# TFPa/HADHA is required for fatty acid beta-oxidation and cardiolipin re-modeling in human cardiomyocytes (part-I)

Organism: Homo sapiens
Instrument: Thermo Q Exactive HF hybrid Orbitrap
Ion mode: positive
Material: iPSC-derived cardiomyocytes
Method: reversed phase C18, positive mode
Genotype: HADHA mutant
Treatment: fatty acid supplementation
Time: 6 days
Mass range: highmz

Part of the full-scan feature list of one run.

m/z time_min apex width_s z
1379.8776 6.52 1.5e5 5 1
1572.1244 6.52 1.5e5 4 1
1563.7235 6.52 1.2e5 4 2
1603.2335 6.52 1.1e5 2 -
1574.7218 6.52 1.1e5 4 1
1240.4197 6.52 1.0e5 2 2
1524.1820 6.52 9.3e4 2 2
1553.2251 6.52 8.8e4 5 2
1966.0182 6.52 8.3e4 4 -
1651.2095 6.52 7.6e4 1 -
1931.0151 6.52 7.3e4 2 -
1575.2284 6.52 7.2e4 3 2
1986.5166 6.52 7.0e4 2 2
1991.0467 6.52 6.9e4 5 -
1573.7239 6.52 6.7e4 4 -
1580.1666 6.52 6.4e4 3 2
1568.6766 6.52 6.1e4 2 1
1534.6722 6.52 5.9e4 2 2
1562.7169 6.52 5.9e4 5 -
1585.7226 6.52 5.9e4 6 -
1603.6922 6.52 5.2e4 3 -
1522.1545 6.52 4.2e4 3 -
1945.4653 6.52 4.1e4 1 -
1949.9883 6.52 4.0e4 2 -
1584.2086 6.52 3.9e4 2 2
1963.4976 6.52 3.8e4 2 -
1610.7397 6.53 3.3e5 4 1
1596.8097 6.53 2.2e5 5 -
1599.2410 6.53 2.1e5 4 2
1972.5827 6.53 1.9e5 4 -
1972.0768 6.53 1.7e5 4 1
1621.7320 6.53 1.5e5 5 2
1647.2689 6.53 1.5e5 5 -
1982.5718 6.53 1.2e5 3 2
1647.7669 6.53 1.2e5 5 -
1573.2502 6.53 1.2e5 5 -
1601.7546 6.53 1.1e5 5 -
1623.7442 6.53 1.1e5 4 -
1554.7424 6.53 1.1e5 4 -
1618.1747 6.53 1.0e5 5 -
1976.5285 6.53 9.7e4 3 1
1970.0574 6.53 9.0e4 3 -
1592.6905 6.53 8.6e4 3 -
1964.5283 6.53 8.4e4 3 2
1975.0086 6.53 8.4e4 3 1
1941.5230 6.53 8.2e4 3 2
1232.5173 6.53 7.8e4 3 -
1200.4486 6.53 7.8e4 3 2
1961.0687 6.53 7.8e4 3 1
1208.4323 6.53 7.6e4 5 2
1961.5714 6.53 7.3e4 2 2
1284.9972 6.53 7.1e4 5 -
1931.5078 6.53 6.5e4 2 -
1277.4569 6.53 6.5e4 6 2
1498.1533 6.53 5.8e4 2 -
1203.9008 6.53 5.8e4 3 2
1991.5484 6.53 5.4e4 4 -
1216.4103 6.53 4.4e4 2 2
1933.4639 6.53 4.4e4 2 1
1285.4937 6.53 4.3e4 5 -
1437.1448 6.53 4.2e4 3 -
1923.4597 6.53 4.2e4 5 -
1239.4960 6.54 7.2e4 4 -
1959.0784 6.54 6.1e4 4 2
1989.0421 6.54 5.1e4 3 -
1951.4898 6.54 4.4e4 3 2
1997.5621 6.54 5.8e4 4 1
1968.0457 6.54 5.2e4 5 1
1619.7945 6.55 1.8e5 5 2
1586.7421 6.55 1.7e5 4 -
1552.7318 6.55 9.5e4 4 -
1591.7754 6.55 8.4e4 4 1
1964.0052 6.55 6.9e4 5 -
1263.4890 6.55 6.3e4 4 -
1985.5809 6.55 6.2e4 3 -
1677.3257 6.55 5.9e4 3 2
1948.0671 6.55 5.8e4 3 -
1237.9128 6.55 5.6e4 5 2
1648.8535 6.56 3.3e5 4 1
1592.2616 6.56 3.0e5 5 1
1609.2435 6.56 2.8e5 4 1
1593.7856 6.56 2.4e5 3 2
1596.1953 6.56 2.0e5 4 1
1604.7855 6.56 1.9e5 3 2
1651.8020 6.56 1.9e5 4 2
1270.9837 6.56 1.5e5 5 2
1608.7899 6.56 1.5e5 5 1
1633.7590 6.56 1.4e5 5 1
1234.4646 6.56 1.4e5 5 2
1664.8231 6.56 1.3e5 4 2
1644.2575 6.56 1.1e5 5 2
1555.1699 6.56 1.1e5 4 1
1611.8410 6.56 1.0e5 3 1
1619.1796 6.56 1.0e5 4 -
1631.7878 6.56 9.5e4 4 1
1681.7794 6.56 9.3e4 5 -
1971.0738 6.56 8.1e4 4 2
1357.8934 6.56 8.1e4 5 -
1591.7593 6.56 7.9e4 3 1
1781.3757 6.56 7.9e4 5 1
1981.0607 6.56 7.8e4 4 1
1990.1131 6.56 7.4e4 3 -
1992.5721 6.56 7.3e4 3 2
1980.5690 6.56 7.3e4 2 -
1614.7723 6.56 7.2e4 5 -
1632.7419 6.56 7.1e4 3 -
1992.0576 6.56 6.9e4 3 -
1268.4771 6.56 6.7e4 5 1
1655.7544 6.56 5.9e4 4 1
1226.4877 6.56 5.8e4 3 -
1516.2171 6.56 5.6e4 2 -
1219.4436 6.56 5.4e4 4 -
1238.9907 6.56 5.1e4 3 1
1988.5879 6.56 5.0e4 2 1
1248.4802 6.56 4.8e4 3 -
1655.2386 6.57 3.4e5 5 1
1639.2818 6.57 3.3e5 3 1
1627.7889 6.57 2.8e5 3 1
1639.7883 6.57 2.7e5 4 2
1622.8370 6.57 2.4e5 3 1
1616.2747 6.57 2.1e5 5 1
1561.2010 6.57 1.8e5 6 1
1597.7202 6.57 1.4e5 5 2
1602.7666 6.57 1.4e5 3 1
1616.7941 6.57 1.4e5 3 2
1614.7917 6.57 1.3e5 3 2
1232.4490 6.57 1.3e5 4 2
1643.2763 6.57 1.2e5 2 -
1221.4559 6.57 1.1e5 4 2
1999.0825 6.57 9.7e4 3 -
1580.7715 6.57 8.5e4 4 2
1969.5523 6.57 8.2e4 3 1
1548.2477 6.57 6.0e4 4 -
1493.2343 6.57 5.7e4 3 -
1684.2810 6.57 5.6e4 4 -
1676.2276 6.57 5.5e4 4 1
1624.7465 6.57 5.2e4 4 1
1538.1923 6.57 5.0e4 6 -
1689.2459 6.57 5.0e4 3 -
1279.9589 6.57 4.9e4 4 -
1227.4105 6.57 4.8e4 4 2
1608.7099 6.57 4.8e4 4 1
1701.2576 6.57 4.7e4 2 -
1211.7489 6.57 3.7e4 12 -
1569.7728 6.57 3.4e4 2 -
1257.9772 6.58 2.4e5 3 2
1706.3050 6.58 8.3e4 6 1
1612.7324 6.58 5.5e4 2 -
1987.0953 6.58 5.3e4 3 1
1204.9933 6.58 4.2e4 3 -
1667.7661 6.58 4.0e4 5 2
1254.9577 6.58 3.7e4 3 2
1663.2356 6.58 3.6e4 4 -
1215.9902 6.59 3.3e5 3 2
1630.3381 6.59 2.9e5 1 1
1626.7732 6.59 1.5e5 4 -
1244.9665 6.59 1.5e5 3 2
1680.2887 6.59 1.2e5 4 1
1222.4594 6.59 1.1e5 4 -
1455.1945 6.59 1.0e5 2 -
1630.2210 6.59 1.0e5 2 1
1274.4406 6.59 9.6e4 4 2
1268.9797 6.59 8.9e4 5 -
1203.4839 6.59 8.2e4 2 2
1244.5013 6.59 7.7e4 1 -
1694.2932 6.59 7.1e4 2 1
1299.9637 6.59 6.8e4 4 2
1694.7900 6.59 6.6e4 3 -
1515.2154 6.59 6.4e4 2 -
1682.7808 6.59 6.4e4 4 2
1286.9571 6.59 5.9e4 2 2
1711.2572 6.59 5.6e4 2 1
1261.4279 6.59 5.6e4 5 2
1263.9420 6.59 5.5e4 5 2
1676.7394 6.59 5.4e4 6 -
1253.9334 6.59 5.2e4 6 -
1251.4295 6.59 5.0e4 3 -
1748.1936 6.59 3.8e4 2 -
1750.2068 6.59 3.7e4 2 1
1266.9477 6.59 3.5e4 2 -
1698.2466 6.59 5.1e4 2 -
1304.9233 6.59 4.6e4 3 -
1727.2104 6.59 3.8e4 2 -
1220.4412 6.59 3.8e4 2 -
1329.9490 6.60 3.6e4 2 -
1271.4102 6.60 3.7e4 2 -
1291.4100 6.60 3.4e4 2 1
1614.2383 6.60 7.7e4 2 -
1629.2225 6.60 6.2e4 2 -
1228.4168 6.60 5.6e4 7 -
1317.4428 6.60 4.8e4 2 -
1480.2018 6.60 3.9e4 3 -
1664.2233 6.60 3.9e4 2 -
1253.4329 6.60 3.7e4 2 -
1454.1907 6.61 8.6e4 3 -
1428.1733 6.61 4.9e4 2 1
1635.7373 6.61 3.3e4 2 -
1312.0700 6.80 1.1e5 3 1
1366.9046 6.80 5.7e4 5 1
1387.8845 6.80 1.0e5 5 -
1238.0488 6.82 3.4e5 3 1
1419.8269 6.82 1.3e5 4 1
1365.8929 6.82 8.0e4 6 -
1388.8880 6.82 7.6e4 5 1
1477.7871 6.82 4.1e4 4 1
1422.8305 6.83 4.3e4 4 1
1341.8926 6.83 2.8e5 4 -
1261.1056 6.83 1.7e5 3 -
1288.0627 6.83 1.5e5 3 1
1211.0862 6.83 1.4e5 3 1
1287.1212 6.83 5.2e4 3 -
1262.1082 6.84 1.2e5 2 -
1263.1167 6.85 1.4e5 3 -
1342.8956 6.85 8.6e4 4 -
1556.2055 6.85 7.3e4 3 1
1578.1876 6.85 6.3e4 3 1
1600.1692 6.85 5.2e4 4 1
1622.1486 6.85 5.1e4 4 1
1616.3163 6.85 3.6e4 2 1
1649.1637 6.85 3.6e4 4 -
1321.8754 6.85 3.4e4 4 -
1426.2387 6.85 8.3e4 2 1
1746.0682 6.85 3.9e4 4 1
1608.1716 6.86 3.1e5 3 1
1630.1527 6.86 2.6e5 3 1
1210.1412 6.86 1.6e5 3 1
1688.1113 6.86 8.3e4 3 1
1236.1579 6.86 8.2e4 2 -
1400.2270 6.86 7.3e4 2 1
1604.1961 6.86 4.3e4 3 1
1749.0763 6.86 4.3e4 4 1
1447.1082 6.86 4.3e4 3 1
1626.1755 6.86 4.2e4 3 1
1228.8633 6.86 4.1e4 3 1
1582.2226 6.86 3.7e4 3 1
1648.1627 6.86 3.3e4 3 -
1619.6638 6.86 3.8e4 2 2
1625.1424 6.86 3.7e4 3 -
1287.8233 6.86 3.6e4 3 2
1608.6733 6.86 3.6e4 3 1
1748.0716 6.87 4.7e4 4 -
1229.3647 6.87 3.8e4 3 -
1287.3195 6.87 3.5e4 3 -
1289.1341 6.90 4.2e4 4 1
1315.2161 6.92 4.4e4 3 -
1314.2088 6.94 4.9e4 3 -
1216.7481 7.04 3.3e4 5 1
1220.3486 7.08 1.9e5 3 1
1262.1348 7.08 7.8e4 3 1
1245.0364 7.22 5.1e4 3 2
1274.0160 7.22 4.7e4 3 2
1652.3875 7.22 1.1e5 2 1
1302.9962 7.22 3.7e4 3 2
1333.9784 7.23 4.0e4 3 2
1333.4770 7.23 5.2e4 3 -
1484.2440 7.24 6.7e4 2 1
1316.1042 7.26 8.8e4 2 1
1318.1093 7.27 4.0e4 2 -
1216.0708 7.38 4.1e4 3 1
1242.0861 7.41 5.0e4 3 1
1268.0993 7.43 7.2e4 3 1
1293.1662 7.46 2.4e5 2 1
1267.1502 7.48 3.8e4 2 1
1296.2486 7.49 5.6e4 3 1
1266.2062 7.51 1.5e5 4 1
1298.3668 7.52 8.1e4 4 1
1294.3668 7.53 1.3e5 3 1
1369.3896 7.94 1.1e5 4 1
1368.3889 7.94 8.1e4 4 -
1322.2696 8.15 2.3e5 3 1
1443.4079 8.33 8.3e4 3 1
1442.4074 8.33 6.1e4 3 -
1310.3840 8.44 3.6e4 3 -
1516.4267 8.68 4.8e4 4 -
1521.4242 8.68 3.3e4 4 -
1517.4270 8.69 6.8e4 4 1
1463.8992 8.76 1.9e5 6 1
1521.8561 8.76 7.5e4 5 1
1581.8155 8.76 3.6e4 5 1
1441.9145 8.76 2.0e5 4 1
1443.9223 8.78 9.7e4 5 1
1565.9438 8.78 6.2e4 3 1
1519.9522 8.79 7.3e4 2 -
1524.8629 8.79 4.5e4 9 -
1624.9034 8.79 3.8e4 4 1
1399.9566 8.79 2.4e5 8 -
1521.9776 8.79 2.3e5 7 1
1539.9285 8.79 2.0e5 5 1
1543.9596 8.79 8.9e4 5 1
1464.9941 8.79 8.3e4 9 1
1597.8869 8.79 7.7e4 4 1
1664.7872 8.79 7.2e4 4 -
1529.4340 8.79 5.0e4 3 -
1557.4052 8.79 4.4e4 2 -
1527.9078 8.79 4.3e4 1 -
1604.8438 8.79 4.3e4 3 -
1722.7485 8.79 4.0e4 4 -
1726.7498 8.79 3.6e4 4 1
1693.7937 8.80 4.0e4 5 -
1649.3136 8.80 3.7e4 4 1
1583.8238 8.80 3.6e4 4 1
1466.4152 8.80 1.1e5 4 2
1546.8705 8.80 5.1e4 4 -
1384.3963 8.80 5.1e4 4 1
1620.8466 8.80 4.9e4 4 -
1537.8501 8.80 4.2e4 3 -
1537.3758 8.80 4.2e4 5 -
1382.3990 8.80 3.8e4 3 1
1547.3653 8.80 3.6e4 4 -
1535.3631 8.80 3.4e4 3 2
1645.8209 8.80 3.4e4 2 1
1606.8301 8.81 1.7e5 5 1
1520.3911 8.81 1.7e5 4 -
1484.8988 8.81 1.6e5 4 1
1465.9044 8.81 1.4e5 6 -
1548.3713 8.81 1.2e5 4 1
1487.4048 8.81 1.0e5 6 1
1494.0164 8.81 1.0e5 3 -
1663.7866 8.81 9.6e4 4 -
1516.4180 8.81 9.1e4 4 -
1557.8985 8.81 8.7e4 5 -
1422.9447 8.81 8.1e4 8 -
1587.8774 8.81 7.9e4 5 -
1400.9602 8.81 7.7e4 5 -
1544.3993 8.81 7.3e4 6 -
1577.3427 8.81 7.0e4 4 1
1541.8381 8.81 6.5e4 4 -
1616.8663 8.81 6.4e4 5 -
1454.9197 8.81 6.2e4 4 2
1457.4385 8.81 6.0e4 4 1
1723.7416 8.81 5.9e4 4 1
1563.8481 8.81 5.7e4 3 1
1668.7839 8.81 5.7e4 4 -
1528.4160 8.81 4.8e4 3 -
1679.8096 8.81 4.8e4 2 -
1655.8360 8.81 4.7e4 4 -
1636.3113 8.81 4.7e4 3 2
1749.7609 8.81 4.6e4 4 1
1505.8761 8.81 4.2e4 3 -
1629.8260 8.81 4.0e4 4 -
1531.3816 8.81 4.0e4 3 -
1674.8201 8.81 3.9e4 4 -
1503.0080 8.81 3.9e4 5 -
1602.3570 8.81 3.7e4 3 -
1622.3307 8.81 3.6e4 4 -
1606.3227 8.81 3.6e4 3 -
1566.3440 8.81 3.6e4 3 -
1525.3685 8.81 3.5e4 3 -
1632.3306 8.81 3.5e4 3 -
1484.3930 8.81 4.1e4 3 1
1529.9303 8.81 4.0e4 3 -
1556.3516 8.81 3.7e4 3 -
1637.7981 8.81 3.4e4 2 2
1478.9174 8.82 2.7e5 4 2
1476.4122 8.82 8.1e4 4 2
1607.3296 8.82 6.5e4 4 1
1575.3679 8.82 4.9e4 2 -
1495.3753 8.82 4.5e4 3 -
1647.8061 8.82 4.2e4 4 -
1650.8220 8.82 3.8e4 4 -
1507.3714 8.82 3.5e4 3 -
1623.7872 8.82 3.4e4 3 -
1480.4259 8.82 3.0e5 4 -
1469.4321 8.82 2.7e5 4 -
1519.3880 8.82 2.1e5 4 -
1519.8710 8.82 1.9e5 3 -
1483.8920 8.82 1.7e5 4 -
1605.8249 8.82 1.5e5 4 -
1515.4220 8.82 1.5e5 5 -
1461.9131 8.82 1.4e5 5 1
1502.0017 8.82 1.2e5 6 -
1665.7806 8.82 1.2e5 4 1
1486.9011 8.82 9.0e4 5 -
1577.8491 8.82 8.7e4 4 2
1506.8721 8.82 6.3e4 4 -
1542.8440 8.82 5.6e4 4 1
1446.1057 8.82 5.5e4 2 -
1465.4182 8.82 5.5e4 4 -
1590.3518 8.82 5.3e4 4 -
1545.8632 8.82 5.2e4 4 -
1599.8022 8.82 4.9e4 2 1
1536.8610 8.82 4.8e4 4 -
1721.7485 8.82 4.6e4 4 -
1456.9295 8.82 4.5e4 5 1
1612.8351 8.82 4.4e4 2 -
1637.3058 8.82 4.4e4 4 1
1527.3820 8.82 4.1e4 5 2
1688.7885 8.82 4.0e4 4 -
1621.8267 8.82 3.8e4 4 1
1677.8061 8.82 3.7e4 4 -
1666.2887 8.82 3.3e4 4 2
1586.3767 8.83 3.6e4 4 -
1633.3381 8.83 4.7e4 5 2
1669.7961 8.83 3.6e4 4 -
1631.8381 8.84 1.2e5 2 -
1589.8574 8.84 8.8e4 5 1
1591.3533 8.84 8.2e4 3 2
1620.3401 8.84 5.3e4 4 1
1673.8189 8.84 4.8e4 4 -
1689.7982 8.84 4.6e4 5 -
